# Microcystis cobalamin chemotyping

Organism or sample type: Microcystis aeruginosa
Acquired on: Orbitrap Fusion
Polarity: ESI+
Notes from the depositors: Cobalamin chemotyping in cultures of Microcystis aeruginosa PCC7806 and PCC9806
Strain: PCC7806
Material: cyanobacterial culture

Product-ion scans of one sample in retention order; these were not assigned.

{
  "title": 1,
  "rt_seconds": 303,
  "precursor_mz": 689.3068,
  "data": [[140.107,43.87],[141.110,11.51],[171.123,2.66],[266.184,2.09],[311.207,5.64],[532.172,2.61],[533.175,6.41],[629.252,3.39],[671.272,37.67],[689.299,100.00]]
}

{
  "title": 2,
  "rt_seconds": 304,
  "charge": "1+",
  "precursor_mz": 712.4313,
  "data": [[87.044,100.00],[89.060,50.88],[95.049,7.25],[113.060,26.54],[117.091,5.87],[131.070,15.62],[133.086,43.80],[157.085,5.34],[175.096,5.30],[177.112,12.85]]
}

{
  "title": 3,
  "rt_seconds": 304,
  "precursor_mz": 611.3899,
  "data": [[87.044,13.09],[89.060,100.00],[90.063,27.66],[133.086,89.31],[134.089,39.50],[135.090,21.48],[177.112,27.27],[178.115,17.14],[594.365,47.56],[611.395,16.47]]
}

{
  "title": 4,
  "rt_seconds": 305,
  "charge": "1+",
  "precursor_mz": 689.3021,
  "data": [[140.107,67.33],[171.123,5.02],[229.119,4.06],[231.097,3.62],[286.211,3.75],[311.207,26.15],[334.083,4.22],[459.207,4.65],[671.272,9.47],[689.303,100.00]]
}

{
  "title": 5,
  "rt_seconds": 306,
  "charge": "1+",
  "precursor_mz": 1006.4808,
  "data": [[159.091,70.31],[258.123,36.87],[467.221,39.28],[485.231,42.38],[556.262,44.85],[574.265,38.84],[643.282,51.12],[724.339,47.44],[742.351,100.00],[760.361,42.60]]
}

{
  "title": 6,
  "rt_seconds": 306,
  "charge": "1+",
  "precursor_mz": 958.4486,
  "data": [[86.097,64.01],[136.075,56.45],[223.107,65.92],[251.102,100.00],[350.134,76.17],[463.216,37.77],[479.212,45.56],[582.218,43.65],[695.301,49.22],[713.312,76.32]]
}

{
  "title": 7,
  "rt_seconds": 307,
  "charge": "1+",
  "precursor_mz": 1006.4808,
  "data": [[159.091,45.97],[258.123,51.56],[299.135,35.86],[485.231,37.79],[556.256,43.87],[643.284,48.10],[724.340,57.08],[742.351,100.00],[760.359,39.45],[1006.478,37.62]]
}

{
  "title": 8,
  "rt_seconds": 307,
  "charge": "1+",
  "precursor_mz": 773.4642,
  "data": [[70.066,6.67],[125.060,10.96],[142.122,8.18],[169.133,24.30],[197.128,52.64],[253.154,9.86],[268.165,10.14],[314.206,100.00],[324.191,18.40],[385.244,24.71]]
}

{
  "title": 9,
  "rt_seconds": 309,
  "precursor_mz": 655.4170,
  "data": [[91.064,10.24],[133.086,100.00],[134.089,39.77],[135.090,20.29],[177.112,28.22],[178.115,19.54],[179.117,11.48],[566.259,9.86],[638.392,48.27],[655.417,19.04]]
}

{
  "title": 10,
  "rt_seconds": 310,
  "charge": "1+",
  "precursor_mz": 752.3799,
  "data": [[86.097,16.96],[136.075,100.00],[159.076,19.15],[249.159,60.94],[256.092,17.68],[277.154,37.60],[327.130,27.17],[392.180,76.12],[463.220,26.64],[550.250,18.42]]
}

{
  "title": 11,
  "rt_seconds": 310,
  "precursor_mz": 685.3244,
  "data": [[139.098,1.05],[140.083,1.86],[140.107,44.63],[264.170,1.07],[334.084,1.02],[529.172,11.17],[625.242,1.10],[627.319,3.44],[667.262,18.37],[685.325,100.00]]
}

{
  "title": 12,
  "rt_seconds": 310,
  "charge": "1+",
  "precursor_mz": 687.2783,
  "data": [[98.060,2.87],[139.097,3.78],[140.082,14.14],[140.107,100.00],[221.163,2.93],[266.185,5.84],[529.173,3.00],[531.172,3.32],[627.253,3.77],[669.276,34.47]]
}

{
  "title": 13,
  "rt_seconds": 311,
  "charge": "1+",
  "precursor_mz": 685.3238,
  "data": [[98.060,4.92],[139.098,6.30],[140.082,24.63],[140.107,59.18],[359.027,2.08],[360.029,2.49],[529.170,4.89],[627.321,6.32],[667.261,6.24],[685.324,100.00]]
}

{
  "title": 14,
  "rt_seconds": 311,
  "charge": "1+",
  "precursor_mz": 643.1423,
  "data": [[314.067,2.67],[361.062,2.93],[388.086,12.16],[432.076,11.32],[496.108,7.79],[533.155,5.15],[552.116,2.44],[560.108,2.69],[579.143,100.00],[643.142,57.13]]
}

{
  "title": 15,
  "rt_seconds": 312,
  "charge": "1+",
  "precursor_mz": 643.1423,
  "data": [[120.081,15.39],[235.108,3.68],[253.118,3.98],[292.128,4.16],[388.086,11.01],[432.077,13.43],[496.106,9.33],[533.157,7.11],[579.144,100.00],[643.143,64.06]]
}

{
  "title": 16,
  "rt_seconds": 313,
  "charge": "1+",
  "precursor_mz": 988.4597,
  "data": [[86.097,19.60],[136.075,100.00],[232.093,12.10],[249.159,18.37],[263.102,37.23],[317.181,14.42],[345.176,20.45],[426.165,67.53],[539.247,12.43],[883.418,13.64]]
}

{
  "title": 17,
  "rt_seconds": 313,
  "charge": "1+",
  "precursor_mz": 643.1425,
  "data": [[50.015,4.90],[65.083,6.33],[86.097,18.43],[120.081,14.37],[129.102,10.12],[388.087,7.70],[496.107,12.48],[579.145,100.00],[643.146,52.73]]
}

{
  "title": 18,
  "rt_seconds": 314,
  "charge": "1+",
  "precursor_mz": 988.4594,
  "data": [[86.097,23.24],[120.081,12.85],[136.075,100.00],[249.159,17.61],[263.102,30.88],[317.182,12.04],[345.176,19.09],[426.164,67.87],[511.256,13.96],[539.248,14.28]]
}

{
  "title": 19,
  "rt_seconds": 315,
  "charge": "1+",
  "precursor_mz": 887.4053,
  "data": [[104.053,10.70],[120.081,8.54],[175.118,20.85],[251.120,7.51],[259.140,10.49],[334.140,8.95],[394.142,22.08],[465.182,7.67],[494.271,42.55],[887.405,100.00]]
}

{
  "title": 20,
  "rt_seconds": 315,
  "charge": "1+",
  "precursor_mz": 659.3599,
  "data": [[70.066,43.60],[183.149,59.52],[211.144,69.24],[219.134,18.49],[280.165,11.21],[292.128,10.17],[298.175,34.38],[310.139,30.96],[411.260,14.38],[429.270,100.00]]
}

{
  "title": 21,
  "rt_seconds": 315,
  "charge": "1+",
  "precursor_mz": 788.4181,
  "data": [[70.066,16.87],[72.081,7.18],[169.133,4.17],[197.128,7.19],[294.181,21.24],[379.269,4.34],[407.265,8.72],[443.246,6.48],[540.301,100.00],[655.383,4.32]]
}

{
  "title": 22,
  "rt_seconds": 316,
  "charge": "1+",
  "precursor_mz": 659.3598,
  "data": [[70.066,38.77],[183.149,52.20],[211.144,65.09],[219.134,12.83],[280.165,9.11],[298.176,28.83],[310.139,19.86],[395.229,9.87],[411.260,9.88],[429.270,100.00]]
}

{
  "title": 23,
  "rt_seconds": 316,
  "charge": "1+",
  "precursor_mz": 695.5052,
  "data": [[89.060,6.21],[203.022,6.26],[209.163,9.29],[324.264,6.88],[338.220,6.16],[550.433,10.19],[624.209,6.31],[659.486,17.75],[677.494,100.00],[695.505,91.55]]
}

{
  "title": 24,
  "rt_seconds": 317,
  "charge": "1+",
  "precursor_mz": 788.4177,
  "data": [[70.066,13.57],[72.081,8.01],[86.097,6.69],[197.127,7.15],[294.180,21.23],[382.227,5.93],[407.266,8.47],[443.249,10.45],[466.858,7.52],[540.300,100.00]]
}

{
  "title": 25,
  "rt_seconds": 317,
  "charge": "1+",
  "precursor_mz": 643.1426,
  "data": [[359.048,2.07],[388.086,5.00],[432.076,12.26],[496.112,6.33],[508.170,2.20],[533.160,3.26],[552.121,3.01],[579.144,100.00],[598.412,2.06],[643.143,43.99]]
}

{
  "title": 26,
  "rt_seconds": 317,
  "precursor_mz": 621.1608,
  "data": [[428.120,2.87],[511.157,2.22],[512.132,2.76],[521.142,4.43],[537.135,3.44],[539.151,100.00],[585.139,4.37],[603.150,89.99]]
}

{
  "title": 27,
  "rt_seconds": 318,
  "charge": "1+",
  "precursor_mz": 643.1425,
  "data": [[314.068,2.59],[360.055,2.39],[361.063,3.18],[388.086,10.89],[432.076,13.99],[496.110,7.41],[533.156,5.54],[560.107,2.09],[579.144,100.00],[643.142,53.12]]
}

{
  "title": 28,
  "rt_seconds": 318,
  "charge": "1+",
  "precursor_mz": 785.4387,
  "data": [[70.066,28.32],[86.097,42.87],[185.092,35.16],[280.165,47.92],[298.176,35.13],[357.176,32.20],[429.270,100.00],[541.260,26.73],[654.343,35.91],[785.437,27.61]]
}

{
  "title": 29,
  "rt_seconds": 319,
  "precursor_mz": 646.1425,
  "data": [[140.106,3.21],[267.116,4.35],[295.110,5.70],[410.137,5.41],[434.077,2.03],[481.171,6.05],[580.146,30.91],[581.141,8.26],[582.144,83.01],[646.142,100.00]]
}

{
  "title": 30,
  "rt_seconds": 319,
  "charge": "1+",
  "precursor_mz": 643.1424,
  "data": [[359.048,2.19],[360.055,2.05],[388.086,6.95],[432.076,11.49],[496.109,6.71],[533.157,3.93],[552.120,2.35],[579.144,100.00],[643.142,46.66]]
}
